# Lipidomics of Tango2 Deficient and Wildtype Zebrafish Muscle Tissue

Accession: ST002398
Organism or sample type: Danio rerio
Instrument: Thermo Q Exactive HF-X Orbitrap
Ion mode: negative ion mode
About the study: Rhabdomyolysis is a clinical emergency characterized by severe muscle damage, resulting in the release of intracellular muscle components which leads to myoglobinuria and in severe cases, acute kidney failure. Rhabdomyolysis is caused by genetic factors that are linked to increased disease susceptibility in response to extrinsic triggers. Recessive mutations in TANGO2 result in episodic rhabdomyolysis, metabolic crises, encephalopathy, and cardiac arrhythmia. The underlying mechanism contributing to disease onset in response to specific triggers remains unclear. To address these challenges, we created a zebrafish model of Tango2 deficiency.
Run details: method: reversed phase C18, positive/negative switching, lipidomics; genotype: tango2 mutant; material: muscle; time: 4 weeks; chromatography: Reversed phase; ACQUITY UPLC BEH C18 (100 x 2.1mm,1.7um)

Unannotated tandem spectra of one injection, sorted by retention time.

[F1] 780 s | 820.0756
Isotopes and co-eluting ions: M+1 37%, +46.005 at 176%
820.0743:999 60.9452:380 468.2901:152 218.2793:130 382.0883:125 223.7730:110

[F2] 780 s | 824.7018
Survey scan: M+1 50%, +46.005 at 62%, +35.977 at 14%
59.0128:999 89.0236:970 101.0236:566 71.0129:514 119.0344:281 113.0231:249 60.9448:233 702.2383:198 123.9766:149 402.3661:138

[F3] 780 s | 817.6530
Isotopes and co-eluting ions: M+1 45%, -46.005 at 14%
817.6492:999 150.0324:345 182.0215:332 567.0806:331 78.9581:289 77.0060:284 96.9774:271 237.9145:259 65.8862:240

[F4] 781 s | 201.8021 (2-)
164.8356:999 201.8019:878 166.8327:315 159.8932:105

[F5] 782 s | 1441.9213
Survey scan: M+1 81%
277.2178:999 152.9952:507 279.2335:384 413.2113:205 431.2198:72 415.2270:60 691.4416:58 693.4578:57 278.2194:40 433.2351:27

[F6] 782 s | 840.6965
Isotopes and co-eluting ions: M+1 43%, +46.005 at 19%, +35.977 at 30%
59.0128:999 89.0234:889 71.0127:437 101.0235:414 301.7067:386 60.9467:347 78.9580:269 119.0340:269 702.5931:207 281.2487:194

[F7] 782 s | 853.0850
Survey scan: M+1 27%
853.0877:999 60.9434:206 337.3133:172 702.0464:168 213.0145:166 836.0580:132 60.9403:113 327.7115:107 78.9582:105 175.1911:91

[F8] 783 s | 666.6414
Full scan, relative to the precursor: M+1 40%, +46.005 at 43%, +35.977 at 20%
267.2354:999 60.9467:641 367.3593:602 410.4049:538 666.6339:500 255.2370:429 625.8900:412 327.2348:407 201.9291:391

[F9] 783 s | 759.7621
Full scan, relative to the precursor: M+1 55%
759.7621:999 142.8752:213 125.8723:156 141.8678:57 103.9195:46 60.9450:46 702.5025:46 157.8629:27 252.1566:23 421.3602:23

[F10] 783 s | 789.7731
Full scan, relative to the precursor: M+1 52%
789.7737:999 283.2649:421 152.9955:302 284.2688:240 771.7671:209 78.9579:192 282.2535:110 281.2487:96 60.9411:83 702.1646:70

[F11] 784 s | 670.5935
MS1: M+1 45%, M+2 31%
60.9435:999 239.0728:553 185.2082:515 138.8846:506

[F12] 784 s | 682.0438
453.0345:999 682.0442:458 213.0149:426 143.0108:164 650.0495:121 60.9442:82 60.9474:79 229.0097:70 635.6233:54 101.9614:53

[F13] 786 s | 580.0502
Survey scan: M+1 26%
580.0502:999 367.0361:60 559.0399:18 560.0408:18 491.0461:16 60.9471:9

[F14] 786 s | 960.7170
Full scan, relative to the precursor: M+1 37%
960.7214:999 96.9593:880 702.6270:716 122.9430:362 278.3005:354 144.8806:340 739.8665:335 422.6505:334 619.8993:320 110.9119:313

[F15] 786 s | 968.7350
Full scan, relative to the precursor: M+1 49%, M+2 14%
281.2494:999 419.3921:246 703.0056:217 96.9593:189 97.0108:146 641.1865:104 279.2341:94 284.7413:93 74.8973:78

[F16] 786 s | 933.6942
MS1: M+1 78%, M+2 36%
281.2487:999 282.2515:457 702.9059:342 703.0273:324 279.3309:237 196.2406:230 76.0143:197

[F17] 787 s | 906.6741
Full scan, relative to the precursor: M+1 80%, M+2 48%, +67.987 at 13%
281.2491:999 367.3582:299 78.9583:68 702.5955:52 168.0423:41 279.9990:41 306.8004:36 498.3704:35 395.3912:35 224.0688:33

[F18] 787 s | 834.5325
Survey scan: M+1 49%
283.2652:999 152.9954:426 78.9581:311 419.2568:166 327.2350:78 437.2718:73 701.3634:65 567.1296:57 751.9746:56 172.1802:53

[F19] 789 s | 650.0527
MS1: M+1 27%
650.0509:999 213.0151:174 435.0221:114 436.0264:106 367.0230:74 60.9467:72 59.0128:63 269.1135:38 330.1719:35 315.1001:35

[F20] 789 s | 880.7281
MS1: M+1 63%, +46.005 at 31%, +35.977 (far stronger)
89.0234:999 71.0128:579 101.0233:508 255.2341:312 119.0343:291 702.3887:194 113.0235:188 700.6642:166 85.0286:141 295.0847:92

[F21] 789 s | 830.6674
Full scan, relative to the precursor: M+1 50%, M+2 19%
255.2333:999 367.3590:313 60.9420:63 283.2655:56 78.9585:44 281.2498:43 168.0428:42 702.4017:38 224.0706:29 339.3292:26

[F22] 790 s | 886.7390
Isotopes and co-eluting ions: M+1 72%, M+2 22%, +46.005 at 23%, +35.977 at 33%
89.0235:999 101.0236:456 71.0130:437 466.4262:370 113.0239:301 119.0342:274 365.3784:217 702.3251:191 123.9432:124 78.9581:111

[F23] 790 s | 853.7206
78.9581:999 168.0429:714 853.7188:297 60.9460:71 301.7089:59 701.6556:53 213.0143:26 362.6824:25 457.3017:25

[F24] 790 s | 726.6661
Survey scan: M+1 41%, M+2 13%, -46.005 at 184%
60.9490:999 422.3995:769 708.9212:730 60.9521:707 709.0596:687 410.3969:673 680.6594:611 497.0109:504 153.9660:502 235.8950:485

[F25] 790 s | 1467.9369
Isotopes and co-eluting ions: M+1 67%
277.2172:999 152.9948:740 279.2332:622 709.1404:333 413.2063:222 281.2474:153 431.2216:134 276.2536:102 336.8803:97 225.8555:92

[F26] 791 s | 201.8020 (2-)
164.8357:999 201.8019:808 166.8327:299 159.8932:52

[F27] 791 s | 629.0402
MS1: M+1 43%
629.0394:999 609.0296:40 301.7060:28 60.9464:24 155.0302:15 121.8960:13

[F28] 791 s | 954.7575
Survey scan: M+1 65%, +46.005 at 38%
281.2488:999 255.2336:581 702.4005:123 954.7443:91 152.9948:85 913.2510:82 881.4944:73 945.4600:67 183.9372:66

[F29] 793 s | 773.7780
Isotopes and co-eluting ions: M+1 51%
773.7769:999 60.9433:159 701.6868:131 605.7440:55

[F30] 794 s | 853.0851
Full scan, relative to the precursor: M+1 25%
853.0900:999 78.9580:924 168.0426:532 708.0057:314 213.0153:218 60.9494:149 60.9524:126 831.3339:118 447.8926:105

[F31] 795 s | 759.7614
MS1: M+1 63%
759.7645:999 301.7077:207 60.9443:180 60.9474:124 701.6199:111 299.8930:108 103.9735:80 427.6681:76

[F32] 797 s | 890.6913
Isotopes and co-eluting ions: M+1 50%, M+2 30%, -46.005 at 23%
215.1409:999 215.1163:184 138.8758:86 89.0234:83 179.9808:81 358.9787:76 170.9980:67

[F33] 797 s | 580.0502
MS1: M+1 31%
580.0502:999 367.0358:94 560.0434:21 559.0369:17 491.0462:16 511.0466:13 60.9453:10 471.0281:9 170.1637:7 347.0312:7

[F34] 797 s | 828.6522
78.9581:999 281.2491:758 168.0427:639 367.3586:242 60.9436:52 365.3438:51 169.0463:37 702.6229:30 140.0112:30 253.2163:27

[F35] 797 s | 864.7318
702.3251:999 60.9463:875 213.0142:793 60.9431:729 813.1252:706 210.1236:623 342.2609:606 752.0756:603 98.9152:536

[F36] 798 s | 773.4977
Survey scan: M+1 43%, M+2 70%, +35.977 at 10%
142.8754:999 125.8724:570 141.8672:272 773.4933:171 157.8625:139 103.9193:138 281.2501:91 60.9471:90 175.9208:86 159.8783:82

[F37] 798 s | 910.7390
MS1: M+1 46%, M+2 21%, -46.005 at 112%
89.0235:999 101.0236:518 895.0533:385 192.8168:352 350.8724:351 640.2755:337 707.9576:335 173.8779:328 91.8807:324 711.6116:321

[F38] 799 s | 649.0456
392.3905:999 649.0466:618 237.2231:322 349.3484:309 263.2386:188 366.3729:181 367.3626:128 393.3944:126 408.3866:115 435.0241:112

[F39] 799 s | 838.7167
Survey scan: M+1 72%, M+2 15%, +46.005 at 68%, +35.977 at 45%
59.0128:999 89.0235:801 101.0235:424 71.0128:420 119.0346:254 113.0236:196 60.9472:185 283.2645:136 152.9957:113 78.9580:91

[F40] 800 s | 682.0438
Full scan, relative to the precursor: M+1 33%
453.0337:999 682.0430:555 213.0139:286 143.0116:182 650.0481:107 60.9419:93 229.0091:60 301.7065:56 488.7688:40 178.8650:38

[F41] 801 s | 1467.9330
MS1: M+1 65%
277.2177:999 152.9951:946 279.2335:860 413.2104:238 281.2473:209 702.3178:177 278.2201:177 253.2169:174 280.2350:159 415.2272:120

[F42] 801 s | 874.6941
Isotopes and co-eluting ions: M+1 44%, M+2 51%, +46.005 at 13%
60.9507:999 709.0567:794 162.1498:438 139.1270:412 391.4551:384

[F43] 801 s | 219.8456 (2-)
219.8455:999 160.8418:48 201.8346:25 202.8873:15 184.8764:10 159.8930:10 201.8796:9 158.8855:8

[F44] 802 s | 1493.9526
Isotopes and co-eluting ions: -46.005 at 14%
279.2334:999 277.2178:867 152.9953:830 215.0069:541 413.2118:240 415.2275:199 281.2462:151 431.2175:119 327.2319:76 433.2343:65

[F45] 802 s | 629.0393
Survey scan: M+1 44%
629.0399:999 60.9461:38 609.0328:28 220.2259:17 252.1229:16

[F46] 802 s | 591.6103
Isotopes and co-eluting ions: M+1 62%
591.6101:999 60.9469:83 270.8088:33 123.0875:29

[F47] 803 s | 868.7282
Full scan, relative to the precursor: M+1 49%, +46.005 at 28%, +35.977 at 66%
89.0237:999 709.8958:474 71.0128:392 101.0233:356 119.0341:327 60.9518:283 301.7147:280 78.9578:225 295.2368:156 542.4007:150

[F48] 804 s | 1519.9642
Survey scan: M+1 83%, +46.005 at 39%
279.2331:999 152.9953:950 277.2166:834 305.2472:339 219.4661:271 219.4415:237 415.2260:177 413.2098:150 280.2355:128 327.2281:126

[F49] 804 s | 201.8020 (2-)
164.8356:999 201.8019:848 166.8327:300 159.8932:53

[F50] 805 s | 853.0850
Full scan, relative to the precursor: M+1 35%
853.0867:999 709.6804:235 213.0154:221 60.9525:171 214.9614:138 60.9497:128 78.9581:115 233.1291:100

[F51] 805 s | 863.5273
863.0683:999 864.0710:253 3593.1724:6

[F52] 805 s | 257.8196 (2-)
221.8424:999 219.8455:430 257.8203:27 218.1099:23

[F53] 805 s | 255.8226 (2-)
219.8456:999 112.9849:23

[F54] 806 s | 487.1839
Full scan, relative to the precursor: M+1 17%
259.1067:999 73.0397:801 487.1826:631 215.1522:594 215.1255:377 60.8974:140 466.9993:94 85.0401:84 94.9937:77 360.9098:73

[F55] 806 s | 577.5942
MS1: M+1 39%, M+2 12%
577.5941:999 215.1312:410 60.8945:54 60.8978:43 63.9031:29 53.0577:28 310.0518:27 215.1513:26 347.1140:26 185.9788:25

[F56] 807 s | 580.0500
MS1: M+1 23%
580.0501:999 367.0347:87 491.0499:23 559.0347:22 560.0479:16 60.9454:13 60.9485:9 471.0309:7 67.9126:7 55.9559:6

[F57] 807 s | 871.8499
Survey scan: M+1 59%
60.9447:999 871.8445:907 281.2494:770 702.0908:469 481.2519:421 282.2534:410 864.0461:400 702.2065:388 111.0620:361

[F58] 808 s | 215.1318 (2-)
125.8722:999 182.8586:867 194.9874:862 166.9923:442 157.8626:283 219.0552:279 215.1290:211 128.9950:196 195.0062:193 116.9949:116

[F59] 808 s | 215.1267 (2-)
182.8594:999 125.8723:701 194.9881:570 166.9924:369 215.1293:355 219.0498:311 157.8632:198 128.9958:196 195.0075:159 153.1276:115

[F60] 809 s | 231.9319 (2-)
175.9414:999 99.9249:884 115.9199:619 187.9416:580 186.9338:446 116.9277:440 143.9514:401 100.9328:388 142.9436:303 129.9356:294

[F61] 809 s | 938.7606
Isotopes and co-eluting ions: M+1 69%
281.2496:999 253.2173:703 708.6666:310 255.2341:233 78.9580:121 697.4005:90 621.1425:89 75.9735:86 112.1194:85 246.0094:81

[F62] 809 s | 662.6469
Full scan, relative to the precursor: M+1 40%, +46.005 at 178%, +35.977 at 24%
392.3908:999 406.4055:569 662.6528:534 60.9423:442 237.2238:248 294.0251:203 277.2545:192 366.3706:191 349.3468:185 408.3784:183

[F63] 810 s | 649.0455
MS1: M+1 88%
649.0458:999 435.0225:164 629.0393:30 213.0144:30 60.9454:22 392.3936:17 60.9483:16 347.0139:15 317.0478:13 366.3655:12

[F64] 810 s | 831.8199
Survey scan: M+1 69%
831.8199:999 60.9455:358 813.8011:316 281.2505:236 78.9580:154 701.1970:144 675.2151:136 120.9423:116 115.0526:110

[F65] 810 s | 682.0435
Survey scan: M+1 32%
453.0337:999 682.0444:618 213.0147:365 143.0107:208 650.0524:109 452.9666:71 60.9408:68 301.7059:68 229.0086:52 60.9440:45

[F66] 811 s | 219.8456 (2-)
219.8455:999 160.8417:44 201.8347:28 202.8869:13 184.8762:13 201.8791:9 166.8658:5 60.9464:5 159.8936:5

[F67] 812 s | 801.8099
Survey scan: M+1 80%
801.8089:999 60.9462:108 703.1066:78 503.8828:49 334.4117:43 784.4420:43 307.7014:41 305.8739:41 292.3149:41 57.8902:39

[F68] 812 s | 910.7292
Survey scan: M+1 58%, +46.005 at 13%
281.2491:999 421.4054:285 168.0423:65 255.2330:59 78.9584:53 309.2814:47 702.8070:45 337.3122:38 702.9280:35 379.1298:26

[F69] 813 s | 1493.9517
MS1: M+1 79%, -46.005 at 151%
279.2336:999 277.2177:958 152.9953:761 413.2132:265 281.2468:244 708.6843:190 1493.9683:177 415.2253:154 741.4619:97 431.2201:85

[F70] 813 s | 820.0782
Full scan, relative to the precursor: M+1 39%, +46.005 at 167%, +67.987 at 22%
820.0762:999 60.9450:343 60.9414:254 701.7355:243 458.1898:212 536.3722:190 602.5061:188 259.2487:183

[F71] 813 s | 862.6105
60.9423:999 701.7324:526 213.0142:521 477.2953:368 492.1391:351 188.1843:333 376.4633:300

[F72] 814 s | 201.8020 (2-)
164.8357:999 201.8020:860 166.8328:304 159.8933:45 219.8455:30

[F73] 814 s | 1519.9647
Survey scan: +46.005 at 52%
279.2340:999 152.9954:919 277.2181:543 709.6854:314 301.7090:303 415.2269:191 281.2487:185 305.2463:168 303.2305:166 1080.6653:105

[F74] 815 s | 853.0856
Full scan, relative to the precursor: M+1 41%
214.9932:999 853.0869:877 215.0194:330 60.9484:243 89.0235:155 213.0146:122 73.9731:94 71.0128:89 467.7045:88 600.4954:87

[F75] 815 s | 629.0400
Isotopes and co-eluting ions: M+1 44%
629.0394:999 60.9467:44 521.0199:19 481.0005:15 59.0077:12

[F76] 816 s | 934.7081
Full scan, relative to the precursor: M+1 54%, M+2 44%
281.2492:999 395.3908:364 703.0210:108 72.9163:73 847.1752:66

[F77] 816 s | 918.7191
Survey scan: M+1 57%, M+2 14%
255.2330:999 218.0791:606 395.3902:306 283.2649:148 718.5293:125 140.0778:105 478.1940:105

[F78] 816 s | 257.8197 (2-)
221.8424:999 219.8455:454 257.8198:29 218.0623:23

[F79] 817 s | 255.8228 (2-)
219.8455:999 112.9847:27 217.8499:21

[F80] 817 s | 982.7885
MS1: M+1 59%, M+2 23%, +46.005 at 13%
281.2491:999 283.2646:336 702.7767:78 255.2338:57 78.9579:43 584.9084:37 469.0126:37 726.8806:37 212.9565:33

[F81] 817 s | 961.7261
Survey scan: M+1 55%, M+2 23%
708.7217:999 315.3367:333 130.8694:264 761.1002:264 369.6949:257 163.1385:240

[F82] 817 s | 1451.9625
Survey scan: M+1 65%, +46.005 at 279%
279.2334:999 277.2177:936 152.9952:582 301.7088:489 708.8298:487 281.2469:308 1451.9688:304 837.4644:193 238.9706:185 1041.8932:182

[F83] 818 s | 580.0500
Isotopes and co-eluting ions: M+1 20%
580.0500:999 367.0349:90 215.1218:55 560.0439:25 559.0339:18 215.1564:15 215.0902:13 491.0434:11 347.0299:10 60.8970:9

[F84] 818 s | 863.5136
219.0720:999 213.0146:410 381.0225:211 658.7403:209 759.2093:207 108.1133:205 85.8723:202 216.1253:185 76.8865:182

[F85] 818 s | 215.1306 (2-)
125.8725:999 194.9877:843 182.8601:807 166.9920:500 157.8621:352 215.1292:315 128.9950:242 159.0414:201 153.1278:199 195.0064:159

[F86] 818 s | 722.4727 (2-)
279.2334:999 277.2177:856 281.2487:466 152.9954:274 278.2206:124 280.2364:108 415.2245:84 413.2068:70 301.7041:65 282.2517:57

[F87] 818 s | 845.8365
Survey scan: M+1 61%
845.8316:999 60.9418:512 702.3123:386 488.3901:349 827.8344:337 73.0025:264 246.0304:252

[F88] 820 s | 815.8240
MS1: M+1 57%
815.8267:999 301.7076:290 702.3931:188 60.9462:187 89.1259:83

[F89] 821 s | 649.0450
649.0455:999 435.0224:180 60.9464:31 629.0453:27 213.0151:26 347.0142:26 301.7068:22 580.0539:22 367.0190:21 387.0276:20

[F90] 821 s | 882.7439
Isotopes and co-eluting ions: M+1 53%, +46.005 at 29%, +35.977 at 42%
89.0234:999 281.2498:902 101.0236:499 71.0129:382 421.4072:311 113.0238:249 78.9582:243 119.0342:224 127.8398:170 878.0599:144

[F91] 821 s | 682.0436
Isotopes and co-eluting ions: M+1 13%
453.0338:999 682.0411:450 213.0148:314 218.8933:164 143.0109:147 650.0531:83 239.0108:48 585.3215:45 192.8096:40 273.7935:40

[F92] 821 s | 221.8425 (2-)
221.8424:999 162.8386:81 176.8365:80 203.8320:30 218.8748:21 186.8732:12 203.8763:12 204.8831:12 121.0284:10 141.8672:10

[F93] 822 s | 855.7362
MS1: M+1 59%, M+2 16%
78.9580:999 168.0426:630 855.7343:285 218.9499:172 281.2461:51 519.9631:42 169.9036:40 340.4009:39 213.7534:37

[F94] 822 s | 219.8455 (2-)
219.8454:999 160.8415:49 201.8342:26 202.8861:14 184.8759:11 201.8792:10 60.9440:6 159.8934:6 60.9476:6 143.8976:5

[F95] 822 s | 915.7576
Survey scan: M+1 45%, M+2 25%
78.9580:999 168.0426:698 855.7258:255 702.0045:129

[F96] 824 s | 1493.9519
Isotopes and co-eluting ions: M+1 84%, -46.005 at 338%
279.2328:999 277.2183:841 152.9954:784 281.2474:189 1493.9519:171 702.1805:147 415.2258:127 413.2096:121 907.2941:101 278.2175:89

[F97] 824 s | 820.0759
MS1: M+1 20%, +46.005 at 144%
820.0753:999 60.9452:426 701.9848:270 169.8201:208 143.9047:187 181.8622:171

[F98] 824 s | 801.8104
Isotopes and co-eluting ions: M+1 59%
801.8084:999 60.9428:339 701.8700:235 78.9580:200 544.1436:136 87.0480:116

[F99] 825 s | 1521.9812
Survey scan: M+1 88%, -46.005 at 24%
279.2337:999 152.9952:751 277.2180:390 305.2496:225 415.2248:191 281.2461:181 433.2342:131 710.1061:110 303.2312:92 327.2303:87

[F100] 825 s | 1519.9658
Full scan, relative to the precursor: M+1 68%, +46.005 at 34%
215.0355:999 279.2341:822 215.0091:773 152.9951:756 277.2156:423 281.2448:176 142.2568:137 255.2312:134 305.2475:129 1132.5129:127
